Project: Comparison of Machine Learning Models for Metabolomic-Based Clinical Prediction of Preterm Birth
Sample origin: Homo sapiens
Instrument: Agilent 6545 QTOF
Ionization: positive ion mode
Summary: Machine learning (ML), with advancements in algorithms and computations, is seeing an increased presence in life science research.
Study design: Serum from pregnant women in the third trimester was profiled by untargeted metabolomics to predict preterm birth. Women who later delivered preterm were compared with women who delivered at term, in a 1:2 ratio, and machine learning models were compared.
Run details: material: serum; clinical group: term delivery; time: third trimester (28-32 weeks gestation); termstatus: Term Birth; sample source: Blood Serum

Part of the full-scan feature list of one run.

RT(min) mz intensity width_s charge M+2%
7.43 226.951 5.9e2 5 - -
7.43 456.784 5.7e2 4 - -
7.43 307.102 5.4e2 6 - -
7.44 481.274 3.4e3 4 1 -
7.44 240.129 2.7e3 5 2 -
7.44 356.194 1.5e3 4 2 -
7.44 190.001 1.5e3 6 - -
7.44 183.069 1.5e3 5 - -
7.44 512.202 1.3e3 5 1 -
7.44 325.092 1.3e3 5 - -
7.44 223.049 1.1e3 4 - -
7.44 488.225 9.9e2 4 - -
7.44 511.232 7.7e2 4 - -
7.44 321.083 7.6e2 5 - -
7.44 374.165 7.1e2 5 - -
7.44 231.143 6.6e2 5 - -
7.44 179.070 6.2e2 5 - -
7.44 376.183 6.1e2 4 - -
7.44 260.930 5.6e2 5 - -
7.44 393.079 5.1e2 5 - -
7.44 107.967 2.8e3 5 - -
7.44 263.123 2.4e3 8 1 -
7.44 355.194 2.0e3 4 2 -
7.44 248.117 1.9e3 4 - -
7.44 475.256 1.5e3 4 1 -
7.44 365.124 1.5e3 4 - -
7.44 257.106 1.4e3 4 - -
7.44 243.941 1.1e3 4 - -
7.44 525.254 8.0e2 3 - -
7.44 623.228 7.1e2 5 - -
7.44 456.074 6.6e2 5 - -
7.44 367.125 6.4e2 5 - -
7.44 305.911 6.0e2 5 - -
7.45 388.088 2.4e3 4 - -
7.45 456.283 1.3e3 3 - -
7.45 482.738 1.3e3 4 - -
7.45 589.249 8.2e2 4 - -
7.45 350.217 8.1e2 3 - -
7.45 259.136 6.2e2 4 - -
7.45 574.172 6.1e2 4 - -
7.45 401.219 5.7e2 4 - -
7.45 377.191 5.5e2 8 - -
7.45 287.131 5.3e2 7 - -
7.45 188.000 2.7e3 6 - -
7.45 57.069 1.7e3 9 - -
7.45 373.663 1.0e3 5 - -
7.45 364.116 9.1e2 7 - -
7.45 381.186 5.3e2 7 - -
7.45 425.176 5.1e2 4 - -
7.46 309.128 3.2e3 7 1 -
7.46 276.156 1.9e3 4 - -
7.46 319.082 1.5e3 6 - -
7.46 109.101 1.3e3 8 - -
7.46 175.080 8.7e2 10 - -
7.46 129.057 7.1e2 9 - -
7.47 170.083 2.4e3 9 2 -
7.47 387.233 7.7e2 8 - -
7.48 245.114 2.1e3 4 - -
7.48 290.268 1.4e3 4 - -
7.48 409.182 1.3e3 6 - -
7.48 313.096 8.5e2 9 - -
7.48 289.139 8.4e2 3 - -
7.48 304.149 5.7e2 8 - -
7.48 361.197 5.4e2 15 - -
7.48 349.156 1.8e3 6 - -
7.48 313.197 1.6e3 5 1 -
7.48 392.728 1.4e3 3 2 -
7.49 292.189 9.7e2 3 - -
7.49 185.153 8.5e2 5 - -
7.49 369.222 6.3e2 4 - -
7.49 417.159 5.3e2 3 - -
7.49 211.168 5.5e2 4 - -
7.49 353.155 5.4e2 4 - -
7.50 318.075 1.4e3 9 - -
7.50 310.200 1.1e3 4 - -
7.50 355.172 7.4e2 6 - -
7.50 155.106 5.4e2 8 - -
7.50 365.155 5.2e2 7 - -
7.50 359.202 1.5e3 5 1 -
7.50 293.135 1.1e3 6 - -
7.50 259.131 6.3e2 3 - -
7.50 150.091 5.9e2 4 - -
7.50 343.206 5.7e2 7 - -
7.51 315.176 1.2e3 5 - -
7.51 235.130 8.4e2 14 - -
7.51 385.181 7.3e2 5 - -
7.51 857.541 5.6e2 12 - -
7.51 251.124 3.3e3 10 - -
7.51 271.151 5.7e2 4 - -
7.52 263.161 2.4e3 4 1 -
7.52 293.171 1.5e3 7 1 -
7.52 311.146 8.7e2 8 - -
7.52 295.187 8.7e2 4 - -
7.53 211.130 1.6e3 4 - -
7.53 403.229 1.4e3 6 1 -
7.53 243.158 1.1e3 3 - -
7.53 247.128 7.6e2 3 - -
7.53 473.300 9.1e2 8 2 -
7.53 813.515 8.2e2 11 - -
7.53 261.169 6.7e2 4 - -
7.54 429.274 7.1e2 9 2 -
7.54 163.112 5.8e2 4 - -
7.54 481.814 7.3e2 8 - -
7.54 503.827 6.2e2 10 2 -
7.54 179.104 5.4e2 5 - -
7.55 233.105 2.3e3 4 1 -
7.55 616.369 8.8e2 8 2 -
7.55 726.466 6.1e2 10 - -
7.55 288.289 5.5e2 8 - -
7.55 770.492 5.5e2 10 - -
7.55 528.318 2.9e3 9 2 -
7.55 594.357 1.3e3 8 2 -
7.55 321.164 8.8e2 8 - -
7.56 506.304 3.4e3 9 2 -
7.56 681.437 1.9e3 10 1 -
7.56 272.258 6.6e2 4 - -
7.56 551.334 6.0e2 9 - -
7.56 385.248 5.5e2 10 - -
7.56 396.239 3.0e3 8 2 -
7.56 367.210 2.9e3 3 1 -
7.56 550.331 2.2e3 10 2 -
7.56 374.226 1.7e3 9 2 -
7.56 244.262 1.5e3 5 - -
7.56 769.490 1.3e3 10 - -
7.56 572.845 9.2e2 9 2 -
7.56 232.601 8.5e2 4 - -
7.56 451.287 7.8e2 10 - -
7.56 415.775 7.0e2 7 - -
7.56 309.144 6.6e2 6 - -
7.56 525.840 5.6e2 8 - -
7.56 517.326 5.6e2 8 - -
7.57 393.187 3.2e3 4 1 -
7.57 206.151 9.9e2 4 - -
7.57 288.253 7.7e2 4 - -
7.57 402.247 7.5e2 3 - -
7.57 485.295 6.7e2 10 - -
7.57 638.383 6.0e2 9 2 -
7.57 451.228 5.7e2 4 - -
7.57 529.321 5.0e2 10 - -
7.58 725.463 1.8e3 9 - -
7.58 459.800 6.7e2 8 - -
7.58 212.088 1.2e3 4 - -
7.58 437.787 5.9e2 9 - -
7.58 448.260 5.3e2 11 - -
7.59 259.093 1.8e3 4 1 -
7.59 572.344 1.6e3 9 - -
7.59 410.288 7.9e2 3 - -
7.59 637.411 1.7e3 9 1 -
7.60 407.261 7.8e2 3 - -
7.60 302.213 7.5e2 3 - -
7.60 219.135 5.1e2 15 - -
7.60 495.314 6.6e2 10 - -
7.61 239.125 2.1e3 4 - -
7.61 148.562 8.3e2 4 - -
7.62 289.176 5.6e2 4 - -
7.62 593.385 9.9e2 10 - -
7.62 491.281 9.9e2 14 - -
7.62 185.153 5.9e2 6 - -
7.62 199.132 5.6e2 4 - -
7.63 549.358 6.0e2 8 - -
7.64 447.255 1.1e3 17 2 -
7.65 281.135 1.8e3 6 - -
7.65 68.993 1.4e3 72 - -
7.65 409.218 1.2e3 4 - -
7.65 335.182 1.2e3 4 - -
7.65 535.307 7.6e2 11 - -
7.66 84.960 1.5e3 131 - -
7.66 172.169 6.4e2 4 - -
7.67 288.289 3.2e3 3 1 -
7.67 409.182 5.0e2 4 - -
7.67 286.143 1.2e3 3 - -
7.67 249.109 7.9e2 4 - -
7.68 469.268 8.4e2 11 - -
7.69 89.507 2.3e3 73 - -
7.69 182.575 1.3e3 4 - -
7.69 285.169 2.6e3 4 1 -
7.69 277.140 1.7e3 5 - -
7.69 267.157 1.4e3 5 - -
7.70 315.215 1.2e3 7 - -
7.70 513.294 8.1e2 10 2 -
7.70 122.964 5.9e2 52 - -
7.71 203.104 1.4e3 4 - -
7.71 289.140 1.1e3 4 - -
7.71 425.242 8.2e2 12 - -
7.71 519.290 8.4e2 3 - -
7.71 181.122 7.8e2 4 - -
7.71 288.645 6.1e2 3 - -
7.71 206.117 5.5e2 4 - -
7.71 241.177 5.5e2 4 - -
7.72 285.256 3.2e3 3 1 -
7.72 268.188 1.4e3 9 - -
7.72 253.140 7.9e2 5 - -
7.73 231.062 1.3e3 4 - -
7.73 297.130 7.7e2 4 - -
7.74 228.195 2.9e3 9 1 -
7.74 279.156 1.3e3 6 - -
7.74 397.182 5.3e2 13 - -
7.75 423.197 1.9e3 4 1 -
7.75 237.145 1.1e3 8 - -
7.75 333.165 7.1e2 6 - -
7.75 271.189 1.8e3 4 1 -
7.75 289.200 1.7e3 4 - -
7.75 471.218 5.4e2 4 - -
7.76 304.283 2.1e3 4 1 -
7.76 184.590 8.5e2 4 - -
7.77 81.520 8.5e2 19 - -
7.77 441.207 5.0e2 4 - -
7.78 302.267 2.9e3 4 1 -
7.78 329.194 5.4e2 4 - -
7.79 180.102 6.1e2 4 - -
7.79 363.213 5.6e2 7 - -
7.80 316.187 5.4e2 4 - -
7.80 255.167 1.5e3 4 - -
7.81 437.177 6.1e2 4 - -
7.81 281.171 9.0e2 20 - -
7.82 147.030 8.2e2 119 - -
7.82 101.950 1.5e3 129 - -
7.82 235.130 1.1e3 13 - -
7.82 283.151 1.0e3 8 - -
7.83 132.003 1.8e3 86 - -
7.83 172.169 1.1e3 4 - -
7.83 313.161 8.5e2 4 - -
7.83 242.283 7.8e2 3 - -
7.84 142.976 1.2e3 130 - -
7.85 624.394 5.4e2 11 - -
7.85 119.067 5.0e2 3 - -
7.85 180.136 2.3e3 4 - -
7.85 667.417 8.9e2 11 - -
7.85 389.231 6.5e2 13 - -
7.85 467.274 5.4e2 9 - -
7.85 139.581 5.3e2 3 - -
7.86 253.176 2.4e3 4 1 -
7.86 391.207 1.3e3 4 1 -
7.86 359.181 8.1e2 8 - -
7.86 461.271 5.1e2 6 - -
7.86 443.262 5.0e2 3 - -
7.86 623.390 1.7e3 12 - -
7.86 623.879 7.8e2 9 - -
7.86 351.214 7.2e2 5 - -
7.87 483.255 3.1e3 9 1 -
7.87 251.124 1.9e3 5 - -
7.87 393.187 1.6e3 4 1 -
7.87 536.343 8.9e2 12 - -
7.87 247.166 8.8e2 4 - -
7.87 250.114 8.6e2 4 - -
7.87 579.363 3.3e3 10 - -
7.87 200.164 8.3e2 4 - -
7.87 645.390 8.1e2 9 - -
7.88 557.338 2.4e3 10 2 -
7.88 304.283 2.1e3 4 1 -
7.88 411.197 1.8e3 4 1 -
7.88 209.115 9.2e2 10 - -
7.88 554.861 5.3e2 11 - -
7.88 601.364 1.7e3 9 1 -
7.88 337.161 6.4e2 6 - -
7.89 381.187 1.9e3 4 1 -
7.89 486.361 5.4e2 11 - -
7.90 579.853 1.2e3 10 - -
7.90 580.368 8.2e2 10 - -
7.90 502.321 6.5e2 9 - -
7.90 223.063 6.2e2 4 - -
7.90 532.848 5.7e2 10 2 -
7.90 398.309 5.4e2 9 - -
7.90 530.387 5.0e2 11 - -
7.90 535.827 1.6e3 9 - -
7.91 513.814 1.6e3 10 2 -
7.91 442.335 6.8e2 10 - -
7.91 546.347 6.4e2 8 2 -
7.91 601.866 9.6e2 10 - -
7.92 322.200 1.3e3 3 1 -
7.92 466.808 6.6e2 9 2 -
7.92 524.334 5.9e2 10 - -
7.92 558.341 5.3e2 10 - -
7.92 513.312 3.3e3 11 - -
7.92 469.788 1.6e3 10 2 -
7.92 491.801 1.6e3 10 - -
7.92 439.192 6.7e2 5 - -
7.92 226.119 5.3e2 3 - -
7.93 295.150 1.0e3 5 - -
7.93 480.307 6.4e2 14 2 -
7.94 443.231 9.2e2 3 1 -
7.94 510.834 6.1e2 11 - -
7.94 436.282 5.8e2 11 - -
7.94 238.179 5.5e2 4 - -
7.95 469.286 3.3e3 11 - -
7.95 175.024 7.6e2 5 - -
7.95 633.252 6.6e2 4 - -
7.95 328.150 1.3e3 3 1 -
7.95 162.038 9.8e2 4 2 -
7.95 458.295 6.8e2 10 - -
7.95 90.976 5.4e2 27 - -
7.96 315.213 2.2e3 5 - -
7.96 180.963 1.7e3 4 - -
7.96 129.001 1.3e3 4 - -
7.96 319.988 8.0e2 4 - -
7.96 150.513 8.0e2 4 - -
7.96 259.533 6.2e2 3 - -
7.96 219.047 3.1e3 4 1 -
7.96 178.013 2.4e3 4 2 -
7.96 347.040 1.8e3 2 2 -
7.96 179.014 1.8e3 4 2 -
7.96 459.067 1.2e3 4 1 -
7.96 345.202 9.5e2 17 - -
7.96 413.135 8.9e2 7 - -
7.96 180.012 8.7e2 4 - -
7.96 339.176 7.7e2 7 - -
7.96 171.026 7.6e2 4 - -
7.96 456.057 5.0e2 1 - -
7.97 150.016 2.9e3 4 - -
7.97 236.073 6.8e2 5 - -
7.97 151.511 5.2e2 4 - -
7.97 425.260 2.3e3 11 1 -
7.97 158.519 1.2e3 5 2 -
7.97 488.822 6.2e2 11 - -
7.98 403.749 7.3e2 10 - -
7.98 249.109 6.7e2 4 - -
7.98 321.107 6.5e2 4 - -
7.98 827.531 6.0e2 8 - -
7.98 325.161 5.4e2 24 - -
7.99 385.221 2.6e3 4 1 -
7.99 447.775 1.4e3 10 - -
7.99 289.176 6.4e2 5 - -
7.99 402.247 5.2e2 3 - -
7.99 172.170 1.9e3 4 - -
7.99 425.762 1.1e3 10 - -
8.01 379.171 6.6e2 6 - -
8.01 286.273 2.1e3 4 1 -
8.02 205.120 1.1e3 4 - -
8.02 783.504 6.2e2 10 - -
8.02 405.186 1.1e3 4 - -
8.02 542.315 6.2e2 10 - -
8.03 255.158 1.7e3 3 - -
8.03 251.161 7.0e2 7 - -
8.04 381.233 8.0e2 11 2 -
8.04 498.289 7.0e2 12 2 -
8.04 160.956 6.7e2 84 - -
8.06 476.276 7.6e2 9 1 -
8.06 520.302 6.9e2 11 - -
8.06 247.129 1.2e3 5 - -
8.06 739.479 7.6e2 11 - -
8.06 272.258 5.6e2 3 - -
8.07 225.147 5.2e2 4 - -
8.07 125.986 2.8e3 131 - -
8.07 309.166 7.5e2 5 - -
8.08 393.187 9.1e2 5 - -
8.08 249.145 1.7e3 11 1 -
8.08 332.182 1.3e3 4 - -
8.09 289.140 2.0e3 4 1 -
8.09 261.109 7.0e2 3 - -
8.10 505.296 6.6e2 9 - -
8.11 353.192 1.0e3 5 - -
8.11 454.263 7.2e2 10 - -
8.11 695.453 6.5e2 10 - -
8.11 311.182 5.9e2 5 - -
8.12 307.187 1.6e3 4 1 -
8.12 417.244 1.5e3 7 - -
8.12 461.270 1.0e3 10 - -
8.12 402.247 2.4e3 3 - -
8.12 232.601 2.0e3 4 2 -
8.12 469.173 1.3e3 3 - -
8.12 492.179 8.5e2 4 - -
8.12 178.123 7.9e2 5 - -
8.12 281.135 5.6e2 6 - -
8.13 425.213 2.5e3 4 1 -
8.13 423.177 7.6e2 4 - -
8.13 486.163 6.9e2 3 - -
8.13 330.166 8.7e2 5 - -
8.13 267.120 5.8e2 5 - -
8.14 349.161 6.9e2 5 - -
8.14 486.621 5.2e2 10 3 -
8.14 445.275 5.1e2 9 - -
8.14 265.104 1.7e3 4 - -
8.14 347.218 5.8e2 5 - -
8.15 401.249 7.1e2 7 - -
8.15 96.960 6.9e2 86 - -
8.15 674.411 6.1e2 10 2 -
8.16 156.578 5.9e2 3 - -
8.17 369.223 3.5e3 4 1 -
8.17 233.114 1.8e3 5 - -
8.17 471.946 6.1e2 10 - -
8.17 286.273 3.4e3 4 1 -
8.17 652.399 9.0e2 10 - -
8.17 457.271 7.0e2 9 3 -
8.17 305.171 5.9e2 7 - -
8.19 299.182 1.7e3 4 - -
8.19 652.900 6.5e2 10 2 -
8.20 373.218 1.4e3 4 - -
8.20 285.064 7.1e2 4 - -
8.20 472.301 1.7e3 3 1 -
8.20 302.304 1.6e3 4 - -
8.20 630.385 1.3e3 10 2 -
8.20 608.874 1.0e3 11 2 -
8.20 379.207 8.1e2 4 - -
8.20 414.298 7.7e2 3 - -
8.20 257.070 5.3e2 4 - -
8.20 347.265 5.1e2 3 - -
8.21 450.319 9.3e2 3 1 -
8.21 432.309 7.2e2 3 - -
8.21 265.144 6.4e2 4 - -
8.21 179.143 5.9e2 3 - -
